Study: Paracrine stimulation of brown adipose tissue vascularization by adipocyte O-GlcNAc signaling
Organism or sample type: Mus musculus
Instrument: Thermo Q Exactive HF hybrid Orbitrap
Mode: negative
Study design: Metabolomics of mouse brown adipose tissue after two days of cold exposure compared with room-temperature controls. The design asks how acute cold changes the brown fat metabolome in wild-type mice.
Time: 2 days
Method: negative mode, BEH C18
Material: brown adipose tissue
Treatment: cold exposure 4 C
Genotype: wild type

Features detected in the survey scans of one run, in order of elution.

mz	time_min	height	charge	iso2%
117.056	0.91	2.7e5	1	-
149.047	0.91	6.6e4	-	-
233.021	0.91	4.1e4	-	-
217.089	0.91	3.1e4	-	-
191.073	0.91	2.1e4	-	-
322.059	0.91	1.9e4	-	-
239.077	0.91	1.8e4	-	-
392.113	0.92	1.1e5	1	-
333.094	0.92	7.5e4	-	-
142.999	0.92	4.8e4	-	-
188.061	0.92	2.2e4	-	-
361.125	0.92	2.1e4	-	-
187.120	0.92	1.4e4	-	-
173.009	0.93	2.2e5	-	-
357.055	0.93	2.2e5	1	-
200.965	0.93	2.0e4	-	-
265.019	0.94	1.5e5	1	-
201.136	0.94	1.3e5	1	-
187.109	0.94	2.1e4	-	-
150.018	0.94	1.5e4	-	-
244.166	0.95	4.3e4	-	-
245.030	0.95	2.1e4	-	-
151.012	0.95	1.8e4	-	-
181.070	0.96	2.7e5	-	-
443.262	0.96	5.3e4	-	-
100.040	0.96	2.9e4	-	-
133.051	0.96	1.9e4	-	-
174.012	0.96	1.5e4	-	-
136.028	0.97	9.3e4	-	-
253.130	0.97	6.1e4	-	-
382.100	0.97	3.7e4	-	-
327.178	0.97	2.3e4	-	-
270.065	0.97	1.7e4	-	-
147.067	0.97	1.5e4	-	-
85.029	0.97	1.4e4	-	-
278.124	0.97	1.4e4	-	-
92.025	0.98	2.7e5	-	-
96.970	0.98	2.5e5	-	-
103.040	0.98	2.3e5	-	-
346.056	0.98	2.2e5	1	-
151.151	0.98	5.4e4	-	-
135.028	0.98	4.0e4	-	-
332.096	0.98	3.0e4	-	-
151.059	0.98	1.9e4	-	-
188.093	0.98	1.4e4	-	-
151.022	1.00	1.2e5	-	-
173.093	1.00	7.9e4	-	-
288.083	1.00	6.7e4	-	-
354.082	1.00	2.4e4	-	-
205.065	1.00	2.1e4	-	-
190.018	1.00	2.1e4	-	-
109.041	1.00	2.0e4	-	-
220.009	1.00	1.6e4	-	-
265.044	1.00	1.6e4	-	-
240.028	1.00	1.5e4	-	-
293.051	1.00	1.5e4	-	-
73.029	1.00	1.5e4	-	-
424.136	1.01	1.5e5	1	-
150.900	1.01	1.2e5	1	-
236.004	1.01	1.1e5	-	-
423.029	1.01	5.8e4	-	-
163.040	1.01	5.4e4	-	-
309.046	1.01	5.3e4	-	-
151.020	1.01	4.5e4	-	-
151.033	1.01	4.2e4	-	-
151.015	1.01	3.3e4	-	-
379.101	1.01	3.2e4	-	-
171.008	1.01	2.8e4	-	-
119.050	1.01	2.6e4	-	-
315.204	1.01	2.1e4	-	-
181.064	1.01	2.1e4	-	-
93.035	1.01	2.0e4	-	-
276.040	1.01	1.8e4	-	-
251.977	1.01	1.8e4	-	-
143.071	1.01	1.7e4	-	-
246.117	1.01	1.6e4	-	-
213.124	1.01	1.6e4	-	-
249.091	1.01	1.5e4	-	-
204.051	1.01	1.3e4	-	-
96.970	1.02	2.6e5	-	-
154.999	1.02	2.6e5	1	-
283.068	1.02	1.9e5	1	-
136.028	1.02	1.5e5	-	-
370.137	1.02	7.4e4	1	-
115.004	1.02	5.9e4	-	-
250.951	1.02	5.0e4	-	-
219.081	1.02	4.1e4	-	-
325.020	1.02	3.6e4	-	-
244.130	1.02	2.6e4	-	-
362.077	1.02	2.4e4	-	-
399.096	1.02	2.3e4	-	-
131.071	1.02	2.2e4	-	-
140.010	1.02	2.2e4	-	-
183.016	1.02	1.7e4	-	-
338.087	1.02	1.6e4	-	-
165.040	1.02	1.5e4	-	-
204.088	1.02	1.4e4	-	-
108.020	1.03	2.4e5	1	-
223.076	1.03	2.0e5	1	-
395.095	1.03	1.1e5	1	-
217.119	1.03	8.6e4	-	-
303.059	1.03	7.7e4	1	-
325.107	1.03	3.9e4	-	-
375.109	1.03	3.2e4	-	-
100.934	1.03	2.5e4	-	-
258.146	1.03	2.3e4	-	-
154.014	1.03	2.1e4	-	-
208.985	1.03	2.1e4	-	-
406.091	1.03	1.9e4	-	-
325.041	1.04	2.6e5	1	-
214.022	1.04	1.5e5	1	-
341.015	1.04	1.4e5	1	6
150.515	1.04	3.2e4	-	-
151.540	1.04	3.1e4	-	-
144.067	1.05	9.2e4	-	-
280.984	1.05	1.4e4	-	-
116.072	1.06	2.4e5	-	-
111.020	1.08	2.1e5	-	-
94.030	1.08	2.4e4	-	-
174.023	1.08	2.1e4	1	-
185.009	1.08	1.8e4	-	-
316.151	1.08	1.4e4	-	-
176.039	1.09	2.0e5	-	-
121.030	1.09	5.8e4	-	-
192.034	1.09	3.7e4	-	-
181.051	1.09	3.0e4	-	-
418.092	1.09	1.9e4	-	-
269.058	1.09	1.3e4	-	-
368.077	1.10	1.1e5	1	6
200.056	1.10	1.1e5	1	-
462.172	1.10	9.6e4	1	-
115.040	1.10	9.4e4	1	-
231.135	1.10	5.1e4	-	-
420.108	1.10	3.4e4	-	-
197.032	1.10	2.9e4	-	-
341.039	1.10	2.1e4	-	-
258.134	1.10	2.0e4	-	-
327.023	1.10	1.9e4	-	-
280.036	1.10	1.6e4	-	-
180.053	1.10	1.5e4	-	-
333.094	1.10	1.4e4	-	-
219.107	1.11	1.2e5	1	-
122.025	1.11	1.2e5	-	-
110.025	1.11	1.0e5	1	-
198.075	1.11	9.9e4	1	-
134.110	1.11	9.5e4	1	-
454.113	1.11	8.0e4	1	-
374.157	1.11	7.9e4	1	-
152.035	1.11	4.1e4	-	-
214.049	1.11	3.8e4	-	-
244.059	1.11	3.5e4	-	-
140.035	1.11	2.9e4	-	-
333.057	1.11	2.1e4	-	-
76.516	1.11	2.1e4	-	-
311.050	1.11	2.0e4	-	-
302.136	1.11	2.0e4	-	-
245.086	1.11	1.8e4	-	-
242.805	1.11	1.8e4	-	-
511.142	1.11	1.7e4	-	-
307.055	1.11	1.6e4	-	-
398.132	1.11	1.4e4	-	-
243.320	1.11	1.4e4	-	-
131.084	1.12	4.6e4	-	-
206.013	1.12	1.9e4	-	-
165.019	1.13	4.3e4	-	-
111.009	1.13	2.9e4	-	-
191.020	1.15	2.2e5	1	-
124.040	1.15	7.1e4	-	-
260.045	1.15	4.9e4	-	-
112.986	1.16	2.6e5	-	-
309.112	1.16	4.7e4	1	-
115.921	1.17	1.4e4	-	-
237.088	1.18	4.4e4	1	-
246.017	1.18	1.5e4	-	-
258.182	1.19	2.0e4	-	-
119.947	1.20	2.5e4	-	-
126.002	1.21	8.2e4	1	5
281.099	1.21	6.6e4	1	-
166.051	1.21	5.6e4	-	-
169.992	1.21	5.4e4	1	-
201.124	1.21	3.5e4	1	-
254.080	1.21	2.7e4	-	-
305.047	1.21	2.5e4	-	-
112.986	1.22	1.6e5	-	-
88.988	1.22	1.0e5	-	-
220.107	1.23	1.4e4	-	-
128.018	1.24	2.5e4	-	-
217.119	1.25	3.0e4	1	-
173.082	1.25	3.0e4	-	-
200.965	1.25	2.1e4	-	-
208.985	1.25	2.0e4	-	-
75.009	1.26	3.1e5	-	-
146.966	1.26	2.5e5	-	-
202.109	1.26	1.5e4	-	-
75.009	1.30	2.9e5	-	-
145.051	1.30	1.6e4	-	-
138.056	1.32	1.5e4	-	-
133.014	1.34	1.6e5	-	-
87.009	1.34	3.3e4	-	-
99.009	1.34	1.6e4	-	-
88.988	1.34	1.1e5	-	-
122.025	1.34	1.1e5	-	-
191.020	1.34	1.1e5	-	-
158.979	1.34	4.0e4	-	-
75.009	1.37	2.7e5	-	-
133.106	1.37	1.1e5	-	-
96.970	1.38	1.1e5	-	-
279.098	1.39	1.0e5	1	-
261.088	1.40	3.9e4	1	-
191.020	1.40	1.0e5	-	-
124.007	1.41	8.3e4	-	-
103.040	1.42	1.1e5	-	-
111.020	1.42	3.6e4	-	-
179.056	1.43	1.5e4	-	-
187.109	1.44	7.0e4	1	-
145.051	1.44	1.7e4	-	-
293.114	1.44	1.5e4	1	-
227.067	1.45	1.5e4	-	-
75.009	1.46	3.5e5	-	-
88.988	1.46	1.5e5	1	-
126.905	1.48	1.5e5	-	-
122.025	1.48	1.1e5	-	-
119.036	1.48	2.4e4	-	-
145.051	1.49	1.6e4	-	-
158.979	1.51	7.0e4	-	-
145.051	1.51	1.6e4	-	-
122.025	1.52	1.1e5	-	-
161.046	1.55	8.2e4	-	-
292.140	1.55	2.6e4	1	-
105.019	1.58	5.2e4	-	-
476.093	1.58	1.4e4	-	-
75.009	1.61	3.2e5	-	-
111.020	1.62	3.6e4	-	-
122.025	1.63	1.1e5	-	-
145.051	1.64	1.6e4	-	-
267.064	1.66	2.6e4	-	-
75.009	1.67	3.3e5	-	-
101.024	1.67	1.0e5	-	-
161.046	1.68	9.0e4	-	-
135.031	1.69	8.2e4	1	-
335.061	1.69	4.9e4	-	-
135.030	1.69	1.7e4	-	-
351.035	1.69	1.6e4	-	-
535.154	1.70	1.4e5	1	5
303.050	1.70	1.0e5	1	28
365.050	1.70	5.1e4	1	-
397.031	1.70	4.7e4	1	-
557.137	1.70	3.3e4	1	-
352.051	1.70	3.1e4	-	-
357.069	1.70	2.7e4	1	-
392.088	1.70	1.7e4	-	-
325.032	1.70	1.4e4	-	-
88.988	1.71	1.5e5	-	-
268.071	1.71	6.2e4	1	8
619.108	1.71	1.9e4	-	-
603.129	1.71	1.7e4	1	-
381.054	1.73	3.8e4	-	-
267.080	1.73	2.4e4	-	-
179.056	1.73	1.4e4	-	-
122.025	1.74	1.0e5	-	-
130.984	1.74	4.9e4	-	-
116.072	1.75	1.1e5	-	-
190.054	1.75	7.2e4	-	-
145.051	1.75	1.6e4	-	-
101.024	1.77	9.1e4	-	-
160.976	1.78	3.1e4	-	-
116.072	1.78	1.1e5	-	-
75.009	1.81	3.3e5	-	-
158.979	1.81	2.3e5	1	-
116.072	1.83	1.0e5	-	-
161.046	1.83	7.8e4	-	-
282.084	1.83	2.5e4	1	-
145.051	1.83	1.7e4	-	-
103.040	1.85	8.8e4	-	-
112.986	1.89	9.1e4	1	-
146.966	1.90	2.0e5	-	-
101.024	1.90	9.0e4	-	-
174.956	1.91	3.5e5	-	-
126.905	1.91	1.8e5	-	-
288.936	1.91	2.3e4	-	-
179.056	1.91	1.4e4	-	-
290.948	1.91	1.4e4	-	-
145.051	1.94	1.6e4	-	-
126.905	1.95	1.9e5	-	-
96.970	1.96	5.5e4	-	-
131.071	1.98	9.4e4	1	-
75.009	1.99	3.3e5	-	-
75.009	2.02	3.4e5	-	-
103.040	2.02	8.7e4	-	-
306.925	2.02	1.7e4	-	-
304.914	2.03	1.6e4	-	-
146.966	2.05	2.2e5	-	-
190.054	2.07	1.0e5	-	-
129.976	2.07	2.4e4	-	-
179.056	2.07	1.4e4	-	-
146.966	2.08	2.0e5	-	-
122.025	2.10	1.0e5	-	-
126.905	2.15	1.4e5	-	-
130.087	2.16	2.4e5	-	-
116.072	2.17	9.3e4	-	-
145.051	2.17	1.5e4	-	-
179.056	2.19	1.3e4	-	-
122.025	2.20	1.1e5	-	-
75.009	2.21	2.2e5	-	-
191.946	2.22	2.4e4	-	-
325.107	2.22	1.7e4	1	-
684.144	2.23	1.9e4	1	-
700.106	2.23	1.4e4	-	-
156.067	2.23	1.3e4	-	-
662.159	2.24	2.6e5	1	9
122.025	2.24	1.1e5	-	-
330.575	2.24	2.1e4	2	-
145.051	2.25	1.5e4	-	-
190.054	2.27	2.6e5	1	5
116.072	2.28	1.0e5	-	-
101.024	2.28	9.6e4	-	-
75.009	2.29	1.9e5	-	-
309.112	2.30	1.9e4	-	-
320.073	2.30	1.6e4	-	-
164.068	2.31	3.8e4	-	-
163.929	2.31	1.9e4	-	-
147.045	2.32	2.1e5	-	-
172.099	2.32	1.8e5	-	-
164.074	2.32	1.3e5	-	-
164.078	2.32	1.7e4	-	-
237.091	2.34	3.6e5	1	4
164.077	2.34	4.7e4	-	-
227.140	2.34	2.1e4	1	18
322.069	2.34	1.5e4	-	-
122.025	2.35	1.3e5	-	-
130.992	2.35	9.0e4	-	-
278.052	2.35	4.8e4	-	-
151.026	2.35	4.1e4	-	-
124.040	2.36	6.3e4	-	-
287.082	2.36	1.4e4	-	-
164.068	2.37	6.4e4	-	-
135.031	2.37	1.6e4	-	-
173.097	2.37	2.4e4	-	-
294.029	2.38	7.7e4	1	-
164.059	2.39	2.2e4	-	-
164.081	2.39	1.5e4	-	-
130.992	2.40	1.1e5	-	-
101.024	2.40	1.0e5	-	-
188.986	2.40	7.7e4	-	-
346.056	2.40	5.2e4	1	-
219.014	2.40	3.5e4	-	-
115.004	2.40	3.3e4	-	-
389.088	2.40	2.9e4	1	-
191.020	2.41	8.1e4	1	-
249.049	2.41	4.2e4	-	-
115.921	2.41	2.6e4	-	-
397.125	2.41	2.5e4	1	16
246.994	2.41	1.7e4	-	-
406.155	2.41	1.5e4	-	-
171.095	2.41	1.4e4	-	-
172.099	2.42	3.3e5	-	-
156.076	2.42	1.1e5	-	-
158.082	2.42	7.8e4	1	-
232.059	2.42	6.9e4	-	-
151.026	2.42	4.1e4	1	-
413.103	2.42	2.2e4	-	-
267.146	2.42	2.1e4	1	-
179.056	2.42	1.6e4	-	-
174.099	2.42	1.5e4	-	-
248.033	2.42	1.5e4	-	-
303.060	2.43	2.3e4	-	-
251.103	2.43	2.2e4	1	-
241.089	2.43	2.1e4	-	-
135.031	2.43	1.4e4	-	-
258.079	2.43	1.4e4	-	-
87.009	2.44	4.1e4	-	-
100.934	2.44	3.3e4	-	-
145.051	2.44	2.1e4	-	-
173.108	2.44	1.5e4	-	-
75.009	2.45	1.5e5	-	-
446.110	2.45	6.0e4	1	-
292.130	2.45	1.8e4	1	-
481.090	2.45	1.5e4	-	-
362.017	2.45	1.4e4	-	-
122.025	2.46	1.3e5	-	-
112.986	2.46	8.9e4	-	-
451.102	2.46	1.5e4	-	-
126.905	2.47	9.9e4	-	-
368.046	2.48	1.6e4	-	-
346.064	2.48	1.5e4	-	-
121.030	2.49	4.3e4	-	-
382.550	2.51	1.6e4	-	-
161.046	2.52	8.5e4	-	-
145.051	2.52	1.6e4	-	-
341.085	2.53	3.1e4	1	-
146.961	2.54	4.7e4	-	-
221.093	2.55	1.6e4	1	-
112.986	2.57	9.5e4	-	-
116.072	2.58	9.1e4	-	-
233.086	2.59	1.3e4	-	-
357.089	2.60	2.7e5	1	4
75.009	2.60	1.3e5	-	-
251.097	2.60	1.4e4	-	-
263.097	2.60	1.1e5	1	-
116.072	2.60	9.0e4	-	-
